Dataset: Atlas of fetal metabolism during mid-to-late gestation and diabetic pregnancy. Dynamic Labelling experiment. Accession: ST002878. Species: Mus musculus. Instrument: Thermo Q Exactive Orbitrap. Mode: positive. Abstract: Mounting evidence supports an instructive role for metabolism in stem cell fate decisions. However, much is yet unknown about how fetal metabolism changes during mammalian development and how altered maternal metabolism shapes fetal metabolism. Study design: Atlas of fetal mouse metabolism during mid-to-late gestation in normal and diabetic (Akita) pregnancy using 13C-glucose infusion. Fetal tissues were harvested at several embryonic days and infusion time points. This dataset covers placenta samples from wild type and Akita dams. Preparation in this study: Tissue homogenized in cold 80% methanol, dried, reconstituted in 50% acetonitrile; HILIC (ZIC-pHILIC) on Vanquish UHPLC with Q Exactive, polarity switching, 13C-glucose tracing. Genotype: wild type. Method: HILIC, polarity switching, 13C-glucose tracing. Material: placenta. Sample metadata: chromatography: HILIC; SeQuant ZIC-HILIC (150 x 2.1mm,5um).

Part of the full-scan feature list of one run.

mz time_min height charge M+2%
158.0923 12.29 2.2e5 1 -
175.1187 12.34 1.9e7 1 -
176.1162 12.34 2.7e5 1 -
116.0707 12.34 1.8e5 1 -
197.1006 12.34 1.6e5 1 -
386.2057 12.34 1.3e5 1 -
130.0974 12.34 1.3e5 1 -
175.1267 12.39 1.3e5 - -
79.0217 12.45 1.1e6 - -
344.0579 12.61 1.5e5 1 -
189.1343 12.72 3.6e6 1 -
88.0761 13.10 1.2e5 - -
79.0217 13.16 1.2e6 - -
79.0217 13.78 1.3e6 - -
113.1156 13.84 1.2e5 - -
118.0863 13.95 8.4e5 - -
79.0217 14.06 1.1e6 - -
171.1126 14.18 3.3e5 - -
72.0814 14.51 1.9e5 - -
158.1650 14.56 1.3e5 1 -
144.9273 14.67 1.2e5 - -
112.1123 15.00 1.3e6 - -
72.0814 15.00 1.9e5 - -
79.0218 15.05 1.2e6 - -
112.1122 15.22 1.3e6 - -
79.0217 15.33 1.3e6 - -
95.0607 15.49 1.4e5 - -
128.9534 15.55 1.3e7 1 1
234.9173 15.55 1.5e6 1 1
274.9096 15.55 1.1e6 1 2
168.9457 15.55 7.6e5 - -
340.8813 15.55 5.6e5 1 2
380.8736 15.55 3.3e5 1 -
212.0325 15.55 1.1e5 - -
446.8454 15.60 3.1e5 1 2
552.8094 15.60 2.0e5 1 4
486.8377 15.60 1.6e5 1 12
144.9273 15.78 7.1e5 - -
290.8835 15.78 1.8e5 - -
250.8912 15.78 1.7e5 - -
94.9299 15.84 1.9e5 - -
266.8650 15.84 1.2e5 - -
94.9300 15.95 1.7e6 - -
160.9012 15.95 1.0e6 1 14
176.8751 16.01 3.7e6 1 21
96.9281 16.01 2.7e5 - -
314.7867 16.01 2.3e5 - -
243.9802 16.01 1.8e5 1 14
298.8128 16.01 1.6e5 1 26
232.8413 16.01 1.5e5 - -
250.0505 16.06 1.2e6 1 9
95.0607 16.06 1.2e5 - -
79.0217 16.23 1.2e6 - -
266.8650 16.29 1.2e5 - -
144.9273 16.35 6.6e5 1 7
250.8912 16.40 1.3e5 - -
79.0217 16.57 1.2e6 - -
234.9173 16.57 2.1e5 1 2
274.9096 16.57 1.7e5 - -
128.9535 16.63 9.7e5 1 -
112.1122 16.68 1.0e6 - -
171.1126 17.42 2.8e5 - -
79.0217 17.59 1.3e6 - -
79.0217 17.82 1.3e6 - -
79.0217 18.44 1.2e6 - -
79.0217 18.83 1.2e6 - -
95.0607 18.89 1.2e5 - -
188.1755 19.05 1.1e5 - -
171.1126 19.49 3.3e5 - -
79.0217 19.71 1.5e6 - -
95.0607 20.15 1.1e5 - -
95.0608 20.59 1.1e5 - -
79.0218 20.70 1.4e6 - -
234.0766 21.30 8.8e5 - -
143.0394 21.69 1.4e5 - -
212.0948 21.74 8.9e6 1 -
171.1126 21.85 4.0e5 - -
214.0905 21.96 4.3e5 1 1
79.0218 22.01 1.4e6 - -
79.0218 22.34 1.4e6 - -
128.9535 22.94 2.8e5 - -
276.1953 23.04 4.1e6 1 2
172.1330 23.04 7.4e5 1 -
228.1955 23.04 6.7e5 1 -
149.0232 23.04 6.4e5 1 -
109.1014 23.04 3.9e5 1 -
290.2683 23.04 3.5e5 1 -
155.1065 23.04 3.2e5 1 -
234.1848 23.04 2.9e5 1 -
220.1328 23.04 2.8e5 1 -
113.1156 23.04 2.7e5 - -
316.1876 23.04 2.6e5 1 -
161.0959 23.04 2.3e5 - -
383.2167 23.04 2.0e5 1 -
365.2062 23.04 1.9e5 1 -
405.1987 23.04 1.6e5 1 -
173.1171 23.04 1.5e5 1 -
353.2063 23.04 1.3e5 1 -
275.2577 23.04 1.2e5 - -
171.1126 23.10 4.7e5 - -
205.0858 23.10 1.3e5 1 -
313.1427 23.10 1.3e5 1 -
279.0928 23.15 2.5e6 1 2
338.3409 23.15 1.6e6 1 3
256.2630 23.15 1.5e5 - -
95.0607 23.21 1.8e5 1 -
295.0698 23.21 1.1e5 1 -
202.1799 23.26 1.8e5 1 -
680.4786 23.31 1.6e5 1 11
663.4520 23.37 3.0e5 1 11
144.9820 23.37 2.1e5 1 44
79.0217 23.53 9.2e5 - -
369.0224 23.87 1.9e5 1 75
114.0914 23.87 1.9e5 - -
79.0217 24.20 1.0e6 - -
114.0914 24.31 1.8e5 - -
79.0217 24.59 9.7e5 - -
171.1125 24.64 4.3e5 - -
130.1589 24.70 1.3e5 - -
114.0914 25.26 1.8e5 - -
171.1126 25.70 5.1e5 - -
114.0914 26.15 1.8e5 - -
171.1125 26.43 5.1e5 - -
114.0914 27.04 1.9e5 - -
114.0914 27.54 1.8e5 - -
130.1590 27.76 1.9e6 1 -
79.0218 27.87 9.3e5 - -
